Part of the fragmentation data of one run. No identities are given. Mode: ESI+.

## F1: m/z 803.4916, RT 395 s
| m/z | rel. int. |
|---|---|
| 803.4869 | 999 |
| 801.9775 | 23 |
| 801.4719 | 37 |
| 800.9813 | 66 |
| 800.4862 | 45 |
| 737.9542 | 14 |
| 737.4426 | 21 |
| 569.3156 | 15 |
| 525.2880 | 17 |
| 351.2900 | 13 |
| 308.2652 | 68 |
| 307.2622 | 324 |
| 221.1387 | 14 |
| 177.1116 | 41 |
| 145.0853 | 12 |
| 133.0845 | 98 |
| 95.0832 | 12 |
| 89.0594 | 42 |

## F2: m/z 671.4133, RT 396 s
| m/z | rel. int. |
|---|---|
| 671.4084 | 999 |
| 669.8889 | 35 |
| 669.3941 | 44 |
| 668.8989 | 91 |
| 668.4041 | 65 |
| 647.0472 | 31 |
| 646.7185 | 60 |
| 646.3811 | 65 |
| 646.0508 | 28 |
| 437.2305 | 43 |
| 308.2627 | 105 |
| 307.2628 | 509 |
| 263.2339 | 40 |
| 177.1134 | 34 |
| 133.0857 | 220 |
| 109.1021 | 48 |
| 95.0841 | 69 |
| 89.0586 | 142 |

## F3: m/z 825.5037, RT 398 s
| m/z | rel. int. |
|---|---|
| 825.4993 | 999 |
| 823.4888 | 66 |
| 822.9980 | 47 |
| 822.4946 | 89 |
| 759.9601 | 34 |
| 759.4437 | 20 |
| 743.4996 | 25 |
| 437.2364 | 21 |
| 351.2968 | 19 |
| 349.1768 | 24 |
| 309.2719 | 32 |
| 308.2658 | 115 |
| 307.2636 | 290 |
| 245.2263 | 34 |
| 195.1218 | 20 |
| 177.1106 | 34 |
| 133.0839 | 72 |
| 89.0584 | 30 |

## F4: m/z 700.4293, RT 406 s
| m/z | rel. int. |
|---|---|
| 700.4290 | 999 |
| 698.4050 | 22 |
| 697.9312 | 41 |
| 697.4210 | 32 |
| 635.3986 | 20 |
| 634.8913 | 67 |
| 634.3884 | 90 |
| 612.3777 | 31 |
| 480.2338 | 17 |
| 308.2660 | 55 |
| 307.2624 | 237 |
| 188.1009 | 16 |
| 177.1669 | 16 |
| 177.1164 | 18 |
| 166.0918 | 22 |
| 144.0764 | 20 |
| 133.0837 | 26 |
| 89.0622 | 37 |

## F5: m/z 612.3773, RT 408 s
| m/z | rel. int. |
|---|---|
| 612.3770 | 999 |
| 610.3636 | 19 |
| 609.8759 | 32 |
| 609.3760 | 17 |
| 546.3358 | 37 |
| 525.2790 | 12 |
| 524.8198 | 11 |
| 524.3240 | 15 |
| 309.2820 | 15 |
| 308.2672 | 51 |
| 307.2622 | 189 |
| 245.2259 | 11 |
| 167.1057 | 11 |
| 166.0876 | 15 |
| 163.1483 | 14 |
| 137.1304 | 13 |
| 133.0836 | 43 |
| 95.0856 | 13 |

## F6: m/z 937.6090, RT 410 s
| m/z | rel. int. |
|---|---|
| 937.6082 | 999 |
| 935.5883 | 11 |
| 935.5070 | 5 |
| 934.6689 | 6 |
| 934.5424 | 5 |
| 933.6537 | 6 |
| 805.5175 | 5 |
| 309.2636 | 6 |
| 308.2656 | 29 |
| 307.2639 | 24 |
| 95.0860 | 7 |

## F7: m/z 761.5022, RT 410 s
| m/z | rel. int. |
|---|---|
| 761.5029 | 999 |
| 308.2665 | 8 |
| 307.2626 | 10 |

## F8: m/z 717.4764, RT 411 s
| m/z | rel. int. |
|---|---|
| 717.4760 | 999 |
| 307.2627 | 7 |

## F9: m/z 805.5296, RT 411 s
| m/z | rel. int. |
|---|---|
| 805.5291 | 999 |
| 803.5096 | 7 |
| 802.4985 | 9 |
| 308.2637 | 19 |
| 307.2639 | 25 |
| 227.1996 | 6 |

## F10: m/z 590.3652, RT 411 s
| m/z | rel. int. |
|---|---|
| 590.3627 | 999 |
| 588.4056 | 164 |
| 587.8753 | 28 |
| 587.4039 | 817 |
| 587.3501 | 47 |
| 586.3956 | 35 |
| 573.3636 | 33 |
| 321.1305 | 18 |
| 308.2686 | 85 |
| 307.2612 | 304 |
| 245.2280 | 22 |
| 177.1120 | 18 |
| 137.1322 | 24 |
| 133.0864 | 48 |
| 123.1145 | 38 |
| 95.0854 | 29 |
| 89.0588 | 28 |
| 80.9464 | 29 |

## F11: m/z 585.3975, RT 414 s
| m/z | rel. int. |
|---|---|
| 585.3964 | 999 |
| 582.3389 | 19 |
| 558.0142 | 8 |
| 527.1110 | 9 |
| 229.2096 | 7 |
| 228.2035 | 44 |
| 227.1998 | 349 |
| 177.1143 | 16 |
| 133.0849 | 37 |
| 89.0600 | 26 |

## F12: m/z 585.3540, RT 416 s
| m/z | rel. int. |
|---|---|
| 585.3538 | 999 |
| 583.3409 | 11 |
| 582.8479 | 13 |
| 582.3477 | 21 |
| 558.0239 | 7 |
| 541.3279 | 9 |
| 527.3014 | 11 |
| 519.8139 | 19 |
| 519.3173 | 46 |
| 497.7972 | 8 |
| 333.1854 | 13 |
| 228.2029 | 50 |
| 227.1991 | 290 |
| 218.0943 | 6 |
| 144.0797 | 8 |
| 133.0845 | 10 |
| 102.0672 | 7 |
| 89.0592 | 13 |

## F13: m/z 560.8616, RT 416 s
| m/z | rel. int. |
|---|---|
| 377.2181 | 23 |
| 333.1853 | 43 |
| 307.2629 | 60 |
| 228.2028 | 148 |
| 227.1999 | 999 |
| 196.0848 | 22 |
| 177.1107 | 21 |
| 133.0843 | 70 |
| 89.0584 | 42 |

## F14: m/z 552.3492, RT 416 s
| m/z | rel. int. |
|---|---|
| 527.7890 | 21 |
| 527.2980 | 95 |
| 520.8148 | 31 |
| 520.3191 | 87 |
| 519.8125 | 183 |
| 519.3130 | 341 |
| 505.7835 | 52 |
| 505.2846 | 113 |
| 497.8048 | 23 |
| 497.3004 | 38 |
| 333.1923 | 36 |
| 277.0941 | 63 |
| 233.0693 | 44 |
| 228.2036 | 110 |
| 227.1998 | 999 |
| 189.0420 | 39 |
| 177.1095 | 30 |
| 89.0593 | 86 |

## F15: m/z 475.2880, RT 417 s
| m/z | rel. int. |
|---|---|
| 475.2869 | 999 |
| 472.7799 | 38 |
| 472.2785 | 50 |
| 333.1880 | 17 |
| 233.0694 | 17 |
| 228.2032 | 141 |
| 227.1999 | 794 |
| 196.0852 | 19 |
| 174.0719 | 19 |
| 133.0854 | 31 |
| 89.0593 | 40 |

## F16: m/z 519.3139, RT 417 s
| m/z | rel. int. |
|---|---|
| 519.3137 | 999 |
| 517.3073 | 14 |
| 516.8051 | 18 |
| 516.3068 | 34 |
| 461.2545 | 11 |
| 453.7720 | 13 |
| 453.2732 | 22 |
| 377.2155 | 14 |
| 277.0963 | 12 |
| 233.0686 | 20 |
| 228.2030 | 71 |
| 227.1999 | 510 |
| 174.0699 | 17 |
| 133.0847 | 13 |
| 89.0579 | 27 |

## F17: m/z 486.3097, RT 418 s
| m/z | rel. int. |
|---|---|
| 461.2552 | 31 |
| 377.2162 | 34 |
| 333.1891 | 32 |
| 233.0703 | 30 |
| 228.2027 | 167 |
| 227.1998 | 999 |
| 177.1130 | 20 |
| 133.0848 | 42 |
| 89.0592 | 48 |

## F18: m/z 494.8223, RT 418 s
| m/z | rel. int. |
|---|---|
| 413.2483 | 23 |
| 377.2105 | 23 |
| 333.1892 | 27 |
| 251.0763 | 22 |
| 233.0686 | 37 |
| 228.2041 | 138 |
| 227.1993 | 999 |
| 218.0956 | 28 |
| 196.0845 | 65 |
| 189.0456 | 21 |
| 183.0759 | 21 |
| 174.0731 | 35 |
| 133.0861 | 27 |
| 95.0854 | 21 |
| 89.0593 | 36 |

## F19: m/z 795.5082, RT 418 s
| m/z | rel. int. |
|---|---|
| 795.5090 | 999 |
| 228.2032 | 11 |
| 227.1999 | 17 |

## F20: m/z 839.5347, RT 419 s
| m/z | rel. int. |
|---|---|
| 839.5352 | 999 |
| 228.2032 | 15 |
| 227.2000 | 23 |

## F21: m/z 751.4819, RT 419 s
| m/z | rel. int. |
|---|---|
| 751.4828 | 999 |
| 228.2036 | 9 |
| 227.2001 | 12 |

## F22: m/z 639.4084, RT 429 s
| m/z | rel. int. |
|---|---|
| 639.4089 | 999 |
| 228.2056 | 42 |
| 227.1994 | 120 |

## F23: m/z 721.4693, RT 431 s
| m/z | rel. int. |
|---|---|
| 721.4719 | 999 |
| 719.4384 | 22 |
| 307.2676 | 27 |
| 228.2115 | 14 |
| 227.1994 | 21 |

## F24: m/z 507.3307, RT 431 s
| m/z | rel. int. |
|---|---|
| 507.3281 | 999 |
| 504.3583 | 55 |
| 349.0192 | 36 |
| 299.0533 | 67 |
| 287.0603 | 43 |
| 227.2026 | 120 |
| 81.0712 | 50 |
| 80.9485 | 60 |

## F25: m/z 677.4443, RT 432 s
| m/z | rel. int. |
|---|---|
| 677.4449 | 999 |
| 307.2623 | 28 |
| 227.2011 | 19 |

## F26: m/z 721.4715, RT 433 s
| m/z | rel. int. |
|---|---|
| 721.4705 | 999 |
| 719.4744 | 47 |
| 307.2624 | 189 |
| 133.0849 | 32 |

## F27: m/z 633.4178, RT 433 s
| m/z | rel. int. |
|---|---|
| 633.4188 | 999 |
| 80.9458 | 8 |

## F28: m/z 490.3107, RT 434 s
| m/z | rel. int. |
|---|---|
| 490.3126 | 999 |
| 488.3358 | 109 |
| 487.8055 | 83 |
| 487.3248 | 276 |
| 487.2016 | 57 |
| 265.0790 | 181 |
| 251.0662 | 55 |
| 185.1126 | 55 |
| 133.0869 | 81 |

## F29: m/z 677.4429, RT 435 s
| m/z | rel. int. |
|---|---|
| 677.4418 | 999 |
| 675.4112 | 79 |
| 307.2635 | 251 |

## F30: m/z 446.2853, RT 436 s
| m/z | rel. int. |
|---|---|
| 446.2835 | 999 |
| 443.3281 | 147 |
| 443.2951 | 216 |
| 333.1921 | 51 |
| 177.1104 | 59 |
| 89.0605 | 68 |
| 82.9450 | 65 |

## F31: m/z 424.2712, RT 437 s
| m/z | rel. int. |
|---|---|
| 424.2691 | 482 |
| 421.7641 | 84 |
| 325.3296 | 119 |
| 324.3251 | 999 |

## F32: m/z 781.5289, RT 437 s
| m/z | rel. int. |
|---|---|
| 781.5291 | 999 |
| 304.2446 | 5 |
| 303.2290 | 27 |

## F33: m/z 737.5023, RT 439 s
| m/z | rel. int. |
|---|---|
| 737.5018 | 999 |
| 734.4305 | 24 |
| 694.0735 | 29 |
| 650.3764 | 23 |
| 307.2627 | 36 |
| 304.2329 | 42 |
| 303.2312 | 83 |
| 133.0857 | 29 |

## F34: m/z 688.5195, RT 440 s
| m/z | rel. int. |
|---|---|
| 688.5120 | 153 |
| 686.4512 | 426 |
| 685.4476 | 999 |
| 664.7212 | 108 |
| 375.1949 | 108 |
| 307.2621 | 258 |
| 303.2316 | 629 |
| 227.2014 | 224 |
| 177.1101 | 462 |
| 169.1920 | 146 |
| 133.0837 | 613 |
| 113.1307 | 125 |
| 89.0591 | 645 |

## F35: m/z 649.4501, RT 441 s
| m/z | rel. int. |
|---|---|
| 649.4498 | 999 |
| 304.2337 | 12 |
| 303.2250 | 14 |
| 89.0634 | 8 |
| 80.9496 | 8 |

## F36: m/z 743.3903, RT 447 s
| m/z | rel. int. |
|---|---|
| 743.3893 | 999 |
| 741.4560 | 10 |
| 307.2668 | 16 |
| 227.2014 | 19 |
| 145.0693 | 12 |
| 89.0579 | 11 |

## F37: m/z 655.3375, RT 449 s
| m/z | rel. int. |
|---|---|
| 655.3351 | 999 |
| 653.4228 | 6 |
| 653.0609 | 7 |
| 599.2692 | 7 |
| 307.2633 | 13 |
| 227.2011 | 9 |
| 149.0435 | 8 |
| 147.0472 | 17 |
| 133.0862 | 6 |
| 89.0605 | 8 |

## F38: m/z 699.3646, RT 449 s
| m/z | rel. int. |
|---|---|
| 699.3623 | 999 |
| 696.4055 | 22 |
| 655.0599 | 16 |
| 654.7308 | 15 |
| 640.3900 | 17 |
| 395.1533 | 16 |
| 227.2025 | 17 |
| 147.0474 | 15 |
| 140.1434 | 18 |
| 82.9431 | 15 |

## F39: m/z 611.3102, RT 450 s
| m/z | rel. int. |
|---|---|
| 611.3110 | 999 |
| 609.0209 | 7 |
| 608.3871 | 5 |
| 607.8878 | 9 |
| 308.2624 | 6 |
| 307.2648 | 18 |
| 227.1998 | 10 |
| 133.0844 | 8 |
| 89.0593 | 9 |

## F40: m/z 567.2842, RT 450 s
| m/z | rel. int. |
|---|---|
| 567.2839 | 999 |
| 228.2047 | 6 |
| 227.2016 | 15 |

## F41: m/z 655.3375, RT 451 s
| m/z | rel. int. |
|---|---|
| 655.3374 | 999 |
| 624.3791 | 76 |
| 611.3633 | 120 |
| 611.0412 | 76 |
| 610.7029 | 75 |
| 537.2960 | 54 |
| 307.2607 | 60 |
| 227.1984 | 73 |

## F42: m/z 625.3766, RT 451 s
| m/z | rel. int. |
|---|---|
| 625.3732 | 24 |
| 623.0343 | 230 |
| 622.0314 | 999 |
| 558.0196 | 41 |
| 541.0111 | 25 |
| 540.0088 | 108 |
| 477.9921 | 47 |
| 475.9969 | 29 |
| 455.9886 | 24 |
| 393.9702 | 28 |

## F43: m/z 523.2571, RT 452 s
| m/z | rel. int. |
|---|---|
| 523.2575 | 999 |
| 227.2012 | 8 |

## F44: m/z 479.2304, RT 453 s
| m/z | rel. int. |
|---|---|
| 479.2316 | 999 |
| 255.2354 | 9 |

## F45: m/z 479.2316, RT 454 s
| m/z | rel. int. |
|---|---|
| 479.2310 | 999 |
| 255.2338 | 60 |
| 227.1991 | 15 |
| 145.1007 | 14 |
| 80.9492 | 14 |

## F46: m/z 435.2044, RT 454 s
| m/z | rel. int. |
|---|---|
| 435.2036 | 999 |
| 193.1044 | 44 |

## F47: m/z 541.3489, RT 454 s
| m/z | rel. int. |
|---|---|
| 541.3494 | 999 |
| 537.9992 | 34 |
| 283.2661 | 26 |
| 227.2061 | 55 |
| 103.0754 | 57 |

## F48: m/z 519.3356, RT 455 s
| m/z | rel. int. |
|---|---|
| 519.3351 | 999 |
| 516.8297 | 19 |
| 516.3198 | 49 |
| 377.2147 | 16 |
| 333.1858 | 27 |
| 103.0760 | 27 |

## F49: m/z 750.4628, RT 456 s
| m/z | rel. int. |
|---|---|
| 750.4608 | 999 |
| 748.4578 | 20 |
| 747.9610 | 18 |
| 747.4557 | 28 |
| 684.9098 | 8 |
| 684.4184 | 16 |
| 437.2410 | 14 |
| 425.2065 | 12 |
| 351.2883 | 8 |
| 309.2757 | 12 |
| 308.2673 | 52 |
| 307.2646 | 146 |
| 237.1886 | 10 |
| 215.1261 | 10 |
| 177.1153 | 15 |
| 133.0870 | 30 |
| 121.0997 | 9 |
| 89.0594 | 34 |

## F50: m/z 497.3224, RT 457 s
| m/z | rel. int. |
|---|---|
| 497.3213 | 999 |
| 495.2944 | 15 |
| 333.1961 | 38 |
| 289.1626 | 30 |
| 151.0854 | 14 |
| 129.0694 | 14 |
| 103.0766 | 39 |
| 89.0608 | 18 |

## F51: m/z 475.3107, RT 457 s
| m/z | rel. int. |
|---|---|
| 475.3080 | 999 |
| 473.3548 | 14 |
| 473.3113 | 17 |
| 472.8063 | 16 |
| 472.3014 | 22 |
| 419.1628 | 9 |
| 377.2201 | 11 |
| 333.1893 | 38 |
| 289.1694 | 12 |
| 151.0843 | 10 |
| 147.1008 | 14 |
| 134.0883 | 9 |
| 133.0873 | 24 |
| 129.0741 | 8 |
| 117.0889 | 9 |
| 109.1026 | 8 |
| 103.0744 | 36 |
| 89.0619 | 20 |

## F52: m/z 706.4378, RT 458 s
| m/z | rel. int. |
|---|---|
| 706.4352 | 999 |
| 661.4017 | 26 |
| 644.0129 | 47 |
| 625.7048 | 26 |
| 507.2788 | 47 |
| 307.2639 | 131 |
| 255.2374 | 27 |
| 133.0870 | 51 |
| 109.1006 | 36 |
| 89.0605 | 33 |

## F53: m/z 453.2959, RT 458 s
| m/z | rel. int. |
|---|---|
| 453.2957 | 999 |
| 451.2835 | 17 |
| 450.7893 | 29 |
| 450.2828 | 24 |
| 421.2433 | 11 |
| 377.2159 | 14 |
| 333.1887 | 20 |
| 289.1648 | 20 |
| 257.1354 | 12 |
| 233.0714 | 16 |
| 227.2022 | 14 |
| 177.1126 | 12 |
| 151.0854 | 14 |
| 147.1038 | 34 |
| 103.0762 | 76 |
| 89.0600 | 44 |
| 85.1015 | 14 |
| 80.9468 | 11 |

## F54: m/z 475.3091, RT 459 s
| m/z | rel. int. |
|---|---|
| 475.3081 | 999 |
| 133.0835 | 47 |
| 89.0616 | 41 |

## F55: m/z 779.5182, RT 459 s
| m/z | rel. int. |
|---|---|
| 779.5188 | 999 |
| 777.4534 | 72 |
| 751.4578 | 42 |
| 750.9698 | 87 |
| 750.4540 | 51 |
| 508.2794 | 46 |
| 507.2799 | 76 |
| 308.2681 | 43 |
| 307.2634 | 80 |
| 306.2506 | 69 |
| 305.2502 | 305 |
| 287.2502 | 45 |
| 245.2249 | 41 |
| 133.0843 | 64 |

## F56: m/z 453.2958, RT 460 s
| m/z | rel. int. |
|---|---|
| 453.2962 | 999 |

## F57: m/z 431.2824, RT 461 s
| m/z | rel. int. |
|---|---|
| 431.2813 | 999 |
| 429.3211 | 28 |
| 429.2734 | 41 |
| 428.7775 | 51 |
| 428.2724 | 85 |
| 377.2182 | 30 |
| 333.1916 | 25 |
| 289.1598 | 21 |
| 103.0744 | 38 |
| 89.0577 | 26 |

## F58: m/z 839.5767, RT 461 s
| m/z | rel. int. |
|---|---|
| 839.5761 | 999 |
| 836.6199 | 6 |

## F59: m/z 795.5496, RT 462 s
| m/z | rel. int. |
|---|---|
| 795.5492 | 999 |

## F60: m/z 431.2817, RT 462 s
| m/z | rel. int. |
|---|---|
| 431.2823 | 999 |
| 429.2613 | 189 |
| 138.9881 | 163 |

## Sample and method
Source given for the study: Marine Sediment
MS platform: impact
Material: marine reef sediment
Method: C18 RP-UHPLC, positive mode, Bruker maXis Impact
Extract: 50% methanol
Title: SEED Sediment Samples Dec 2018
Keywords: Marine Sediment, Reef, Soil
